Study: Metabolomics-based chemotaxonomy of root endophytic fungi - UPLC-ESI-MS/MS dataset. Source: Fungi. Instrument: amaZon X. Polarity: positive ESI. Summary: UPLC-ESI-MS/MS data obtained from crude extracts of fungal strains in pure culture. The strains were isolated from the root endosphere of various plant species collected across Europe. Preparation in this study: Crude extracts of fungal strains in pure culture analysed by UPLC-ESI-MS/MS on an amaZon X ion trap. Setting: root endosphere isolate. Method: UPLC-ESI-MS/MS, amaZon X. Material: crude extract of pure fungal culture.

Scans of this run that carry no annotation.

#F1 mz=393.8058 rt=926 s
134.079,61
199.124,57
211.097,93
251.112,83
267.160,219
268.149,1000
269.123,364
270.117,54
291.220,57
309.183,86
323.190,63
335.243,121
336.243,56
375.269,74

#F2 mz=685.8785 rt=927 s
331.182,255
405.231,444
515.522,1000
538.285,273
567.103,422
599.274,561
607.499,287
615.489,444
626.366,245
636.362,252
640.211,426
640.396,295
649.273,374
677.867,433

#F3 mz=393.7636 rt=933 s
134.099,84
199.108,71
211.130,68
225.100,57
251.156,56
267.140,207
268.148,1000
269.173,487
270.116,47
309.247,49
322.218,56
323.290,63
335.249,124
336.198,60

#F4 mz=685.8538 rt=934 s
361.897,181
371.093,138
423.265,130
429.395,260
515.179,159
531.334,189
599.357,241
611.406,221
615.555,156
629.773,234
640.283,1000
647.409,184
667.361,143
668.413,164

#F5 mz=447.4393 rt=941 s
140.829,26
141.138,157
148.996,1000
150.018,89
166.984,322
168.016,26
288.807,20
288.994,13
306.363,27
307.032,338
307.844,13
308.113,28
417.232,10
443.308,24

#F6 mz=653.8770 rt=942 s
255.179,12
271.112,82
272.054,12
307.147,14
313.153,291
314.151,45
315.170,11
329.169,229
330.109,31
331.335,20
371.206,1000
372.198,142
615.470,11
619.390,21

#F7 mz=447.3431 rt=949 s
141.111,198
148.053,14
149.005,1000
149.991,70
167.013,353
218.990,14
287.737,23
288.855,60
307.074,324
308.025,23
344.229,19
427.184,49
428.352,36
429.317,26

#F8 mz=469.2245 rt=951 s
188.934,256
283.154,98
329.145,987
330.103,132
337.155,100
338.115,75
341.157,71
385.113,77
412.763,108
420.183,66
423.290,88
451.329,176
452.299,85
467.225,1000

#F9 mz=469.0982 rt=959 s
283.164,92
300.148,137
329.108,207
334.179,101
337.203,186
355.005,147
419.153,109
422.413,90
423.265,101
426.226,186
449.262,320
450.330,130
451.315,222
467.174,1000

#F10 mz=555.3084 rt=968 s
237.125,26
273.080,35
275.148,10
327.185,11
461.373,203
462.287,46
463.330,10
519.396,1000
520.365,230
521.400,32
536.408,10

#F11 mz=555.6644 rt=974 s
237.074,27
273.076,30
327.130,32
371.213,33
461.361,191
462.452,50
463.382,16
509.370,30
511.347,21
519.392,1000
520.380,296
521.380,61
529.278,21
536.140,22

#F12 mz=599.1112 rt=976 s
255.113,297
271.130,102
313.133,1000
314.186,173
315.123,53
319.145,112
371.203,77
429.347,41
443.332,49
455.437,51
457.412,61
555.235,64
583.391,41
597.421,236

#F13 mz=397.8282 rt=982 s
125.112,314
173.156,241
239.123,216
253.193,604
255.153,325
271.166,1000
272.177,220
273.196,529
295.177,464
309.180,345
310.217,281
327.249,887
379.258,627
380.367,249

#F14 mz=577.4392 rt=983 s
237.109,96
253.076,209
294.283,33
295.155,519
296.099,78
405.259,46
533.230,63
535.341,1000
536.389,322
537.225,48
547.992,38
559.295,61
560.439,31
575.316,160

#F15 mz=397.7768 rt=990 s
157.101,231
161.210,275
189.133,277
217.152,369
231.037,263
255.151,312
272.070,406
308.147,209
327.205,377
352.772,246
378.346,303
379.299,1000
380.320,556
383.241,227

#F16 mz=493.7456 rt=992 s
151.001,42
177.156,57
243.195,290
261.177,449
262.169,105
279.207,294
280.187,42
313.255,46
381.251,192
382.201,56
475.384,1000
475.944,45
476.418,347
477.423,32

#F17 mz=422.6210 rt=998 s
134.118,388
135.073,26
148.086,92
162.139,22
238.142,20
296.212,98
322.271,89
323.223,25
336.242,1000
337.237,445
338.183,38
350.275,112
351.208,46
377.251,40

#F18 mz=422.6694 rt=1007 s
134.092,130
135.133,21
148.101,111
296.224,46
322.226,92
323.216,32
336.240,1000
337.222,378
338.213,56
350.283,122
351.309,74
352.370,22
364.201,22
365.264,24

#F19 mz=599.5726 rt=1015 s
319.207,404
373.307,245
450.264,251
486.394,367
507.340,250
541.295,257
555.071,421
555.298,301
563.389,244
565.411,1000
581.367,348
582.418,243
583.240,265
583.413,220

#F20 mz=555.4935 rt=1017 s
271.084,287
296.310,551
301.022,295
327.171,896
371.200,896
405.198,443
470.154,362
508.991,328
511.214,508
535.650,1000
536.430,398
537.412,477
538.337,439
538.924,280

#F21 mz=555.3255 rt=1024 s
296.296,283
297.296,487
309.209,67
326.086,69
327.146,133
371.194,147
405.246,85
432.296,75
511.311,260
525.011,90
535.596,1000
536.488,235
538.507,117
539.185,130

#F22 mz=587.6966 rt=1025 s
281.198,116
296.290,167
335.118,424
336.141,162
445.182,74
474.306,596
475.357,254
528.367,122
530.295,1000
531.370,303
540.937,79
568.294,71
570.576,77
571.410,378

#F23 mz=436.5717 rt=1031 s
134.071,617
148.022,275
195.118,229
323.175,133
336.256,857
337.272,465
338.307,161
350.226,1000
351.279,266
364.299,284
391.287,140
408.361,137
418.380,663
419.431,210

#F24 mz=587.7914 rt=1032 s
267.273,369
281.247,706
335.167,336
336.132,403
393.128,597
405.210,394
474.240,792
501.348,510
530.284,1000
552.873,458
560.280,361
568.500,934
569.626,442
571.291,724

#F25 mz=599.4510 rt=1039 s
266.097,569
273.087,453
299.297,315
319.286,637
371.176,378
395.903,328
409.334,417
415.224,640
471.023,280
535.222,720
555.226,1000
556.269,315
580.268,277
581.279,472

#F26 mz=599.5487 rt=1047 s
267.772,490
319.138,474
336.334,400
406.934,428
415.159,418
514.496,427
529.678,377
537.186,1000
555.236,658
556.264,477
580.580,485
581.554,967
581.877,354
583.320,384

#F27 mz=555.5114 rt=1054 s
270.226,159
271.263,150
327.272,365
371.167,411
405.109,177
423.213,163
463.316,372
511.093,318
512.065,201
521.441,1000
536.393,598
537.205,528
538.140,191
539.008,224

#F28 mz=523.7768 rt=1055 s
283.120,119
305.147,97
306.892,113
326.928,108
364.027,147
401.272,116
457.199,128
462.044,136
478.366,195
479.225,129
489.406,109
506.119,168
506.483,1000
507.382,460

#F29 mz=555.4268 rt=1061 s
311.320,49
327.178,87
371.238,115
386.801,55
405.046,60
511.232,73
513.216,68
514.380,50
521.503,54
533.601,54
536.466,1000
537.413,309
538.486,159
539.093,49

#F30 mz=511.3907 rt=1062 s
174.154,213
238.961,240
257.205,218
283.125,1000
327.109,662
377.367,206
446.475,219
464.652,204
466.358,283
488.570,223
491.480,728
492.389,354
493.236,365
495.291,304

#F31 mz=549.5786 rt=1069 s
241.079,138
311.223,131
333.257,216
507.045,99
525.581,133
529.165,99
530.426,133
532.266,103
532.527,134
532.871,131
533.210,1000
534.013,194
534.262,179
538.753,124

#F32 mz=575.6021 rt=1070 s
339.315,196
393.152,211
405.174,201
413.371,212
479.259,1000
528.186,214
531.142,374
531.367,380
533.308,249
534.378,199
538.472,238
553.823,299
555.277,249
557.309,275

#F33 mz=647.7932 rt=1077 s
235.061,144
273.067,58
291.072,162
311.124,47
329.129,206
347.156,161
385.174,343
386.209,91
423.233,65
441.269,1000
442.263,230
535.253,93
591.365,569
592.353,184

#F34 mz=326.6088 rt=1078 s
159.147,46
184.022,102
186.175,1000
187.179,163
204.959,77
215.053,57
229.084,90
230.991,55
252.178,69
278.084,51
281.241,55
296.336,59
304.247,64
319.041,55

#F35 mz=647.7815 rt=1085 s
235.035,84
291.089,160
329.108,173
347.068,99
347.226,43
385.245,299
403.169,54
441.272,1000
442.307,194
443.213,50
481.306,43
535.270,97
591.338,593
592.412,111

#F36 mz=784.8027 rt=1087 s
318.084,505
419.679,550
611.292,973
631.990,537
640.209,532
707.116,487
720.428,494
732.495,624
742.502,692
759.937,519
765.667,1000
766.072,958
766.634,761
782.621,658

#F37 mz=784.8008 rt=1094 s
217.084,620
502.383,540
503.258,751
599.355,1000
654.909,530
674.025,539
703.461,503
723.471,689
738.016,598
738.760,484
744.491,551
763.617,511
771.210,817
774.060,576

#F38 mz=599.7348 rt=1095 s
197.149,382
534.917,458
540.142,379
552.124,425
553.241,560
554.281,433
555.277,722
564.554,516
576.884,672
579.868,445
581.388,424
583.086,438
583.391,1000
585.979,489

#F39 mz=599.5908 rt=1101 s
394.148,453
449.209,453
467.136,443
472.128,351
498.148,420
507.554,1000
521.834,337
552.177,350
555.207,863
557.188,311
575.426,462
581.173,746
583.962,494
591.304,366

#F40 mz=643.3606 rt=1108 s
542.095,1000
544.529,574
556.247,738
560.255,508
566.617,580
573.772,501
579.074,595
597.618,571
598.397,486
600.176,517
602.130,763
606.468,631
619.358,733
633.867,479

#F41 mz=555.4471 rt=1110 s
361.949,363
362.849,186
455.200,1000
467.209,205
492.208,184
495.340,248
497.941,201
507.807,179
510.703,208
510.940,214
512.116,185
513.694,187
536.919,212
539.303,236

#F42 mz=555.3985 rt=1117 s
362.853,548
397.116,613
455.118,1000
456.064,422
493.038,488
494.265,533
495.132,455
510.739,397
525.676,646
535.584,622
536.546,469
542.244,460
546.014,733
548.832,535

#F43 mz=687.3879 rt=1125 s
361.869,626
586.608,825
599.110,863
601.553,585
602.709,497
615.303,805
640.303,530
644.203,954
644.768,706
667.547,575
668.281,1000
669.275,510
670.160,530
678.539,740

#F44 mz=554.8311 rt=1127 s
362.909,673
493.211,1000
494.264,487
495.716,777
509.682,409
510.960,394
511.168,565
513.205,551
520.956,481
522.396,396
523.635,506
538.149,385
540.617,405
552.315,477

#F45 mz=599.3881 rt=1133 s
483.670,511
493.116,421
498.103,670
505.959,778
537.439,781
547.432,570
551.740,582
553.494,447
555.289,1000
556.491,551
557.413,852
563.242,445
574.401,483
587.022,482

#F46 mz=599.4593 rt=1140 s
243.116,245
482.928,262
484.963,252
497.710,270
503.322,236
511.366,242
515.837,308
527.147,422
562.169,270
565.523,243
572.339,332
578.024,401
581.156,323
582.272,1000

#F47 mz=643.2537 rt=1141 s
196.129,840
384.211,568
428.272,1000
512.287,660
543.179,543
553.035,659
595.674,612
600.178,675
610.933,860
621.866,938
624.284,896
626.300,945
629.284,747
632.950,479

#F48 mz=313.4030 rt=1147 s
113.022,765
121.064,580
137.083,1000
138.178,363
173.053,761
221.147,523
225.209,599
227.029,347
253.240,418
257.088,845
257.322,403
294.053,266
295.678,558
296.245,751

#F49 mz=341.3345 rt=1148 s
107.081,440
109.122,521
112.991,261
115.081,458
133.178,267
149.110,562
163.178,670
173.147,487
215.234,760
265.113,425
265.276,358
285.131,716
294.741,1000
311.960,533

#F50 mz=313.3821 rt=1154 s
107.050,258
109.149,598
110.022,180
123.115,337
137.097,407
187.116,525
201.147,356
227.029,325
238.147,295
239.043,231
239.297,157
257.203,1000
267.055,407
296.291,600

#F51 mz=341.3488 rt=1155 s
109.061,800
123.034,877
149.112,489
151.147,633
166.084,575
180.053,684
191.115,377
193.241,534
241.178,527
265.225,659
276.741,1000
285.303,690
303.336,449
326.897,755

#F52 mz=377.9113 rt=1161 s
157.134,1000
159.026,296
171.010,214
197.023,599
207.241,320
250.137,254
251.133,679
253.223,558
255.151,283
293.022,267
295.148,307
333.045,291
358.043,251
361.177,554
